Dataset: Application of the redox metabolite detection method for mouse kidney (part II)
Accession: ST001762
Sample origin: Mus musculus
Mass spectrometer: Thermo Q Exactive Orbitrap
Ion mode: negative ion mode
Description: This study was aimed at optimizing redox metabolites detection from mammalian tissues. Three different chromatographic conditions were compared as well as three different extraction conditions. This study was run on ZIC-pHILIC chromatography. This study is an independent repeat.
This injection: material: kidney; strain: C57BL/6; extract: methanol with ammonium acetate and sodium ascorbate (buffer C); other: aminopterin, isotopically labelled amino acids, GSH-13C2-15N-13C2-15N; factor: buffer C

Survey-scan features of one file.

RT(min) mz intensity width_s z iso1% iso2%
18.35 116.929 4.5e6 58 - - -
18.35 94.993 7.7e5 7 - - -
18.47 100.986 8.7e5 7 - - -
18.60 94.981 3.5e6 18 - - -
18.65 94.993 8.5e5 12 - - -
18.85 94.993 8.9e5 12 - - -
18.92 100.986 1.2e6 24 - - -
18.92 94.993 8.1e5 6 - - -
18.97 94.981 3.4e6 9 - - -
19.07 122.968 1.4e6 19 - - -
19.25 94.981 3.5e6 22 - - -
19.27 140.978 2.0e6 7 - - -
19.27 144.975 1.2e6 10 - - -
19.37 100.986 1.5e7 10 - - -
19.42 116.928 1.7e6 39 - - -
19.42 84.009 9.6e5 39 - - -
19.44 140.978 6.4e6 10 - - -
19.47 100.986 1.9e7 6 - - -
19.54 100.986 2.1e7 4 - - -
19.54 612.799 1.9e6 40 - - -
19.59 144.975 4.1e6 37 - - -
19.62 94.981 3.5e6 46 - - -
19.62 347.886 2.4e6 42 - - -
19.62 143.108 7.8e5 37 - - -
19.67 268.924 2.0e6 32 - - -
19.67 930.693 1.1e6 40 1 15 -
19.69 122.968 2.4e7 34 1 1 1
19.69 100.986 2.3e7 6 1 1 -
19.69 188.939 1.9e7 31 1 2 1
19.69 228.932 1.4e7 29 - - -
19.69 206.950 7.2e6 31 - - -
19.69 400.868 5.9e6 41 - - -
19.69 334.896 5.7e6 34 1 5 -
19.69 294.904 5.4e6 33 1 4 -
19.69 440.861 2.5e6 39 1 5 -
19.69 312.914 1.8e6 33 - - -
19.69 506.832 1.4e6 42 - - -
19.69 718.764 1.1e6 40 - - -
19.69 546.824 8.8e5 41 - - -
19.69 96.988 7.7e5 36 - - -
19.72 140.978 9.6e6 30 - - -
19.74 162.960 4.9e6 33 - - -
19.74 665.780 8.1e5 38 - - -
19.74 632.795 7.7e5 38 - - -
19.77 166.957 3.2e6 34 - - -
19.77 367.882 2.3e6 41 - - -
19.77 824.729 1.7e6 40 - - -
19.79 184.968 3.7e6 34 1 3 -
19.79 559.815 8.4e5 36 - - -
19.97 138.942 1.5e6 7 - - -
20.04 244.906 1.8e6 13 - - -
20.04 310.878 1.3e6 10 1 4 5
20.04 416.842 1.2e6 9 1 9 4
20.04 350.870 1.0e6 10 1 4 6
20.06 204.913 3.0e6 16 1 3 7
20.06 138.942 2.8e6 6 1 2 7
20.06 143.108 7.9e5 43 - - -
20.09 326.852 7.6e5 10 - - -
20.14 156.952 8.9e5 24 - - -
20.16 260.880 1.2e6 12 1 2 16
20.16 182.931 7.9e5 25 - - -
20.19 118.958 8.9e5 10 - - -
20.29 118.958 1.4e6 6 - - -
20.34 72.970 4.9e6 7 - - -
20.36 118.958 1.6e6 6 - - -
20.51 160.949 8.2e6 43 1 3 1
20.51 216.916 8.8e5 33 - - -
20.54 116.960 2.3e7 42 1 1 8
20.54 198.905 2.9e6 34 - - -
20.54 292.828 1.7e6 33 1 4 -
20.54 374.774 9.9e5 36 - - -
20.54 156.914 8.5e5 31 - - -
20.61 336.818 1.2e6 34 - - -
20.66 236.861 7.3e6 33 - - -
20.66 154.916 5.4e6 34 - - -
20.66 220.887 4.5e6 3 1 3 15
20.66 138.942 3.2e6 6 - - -
20.66 276.854 1.9e6 3 1 4 21
20.66 238.859 1.6e6 31 - - -
20.66 204.913 1.0e6 6 - - -
20.66 260.880 8.6e5 3 - - -
20.76 94.993 7.8e5 12 - - -
20.84 100.986 7.8e5 21 - - -
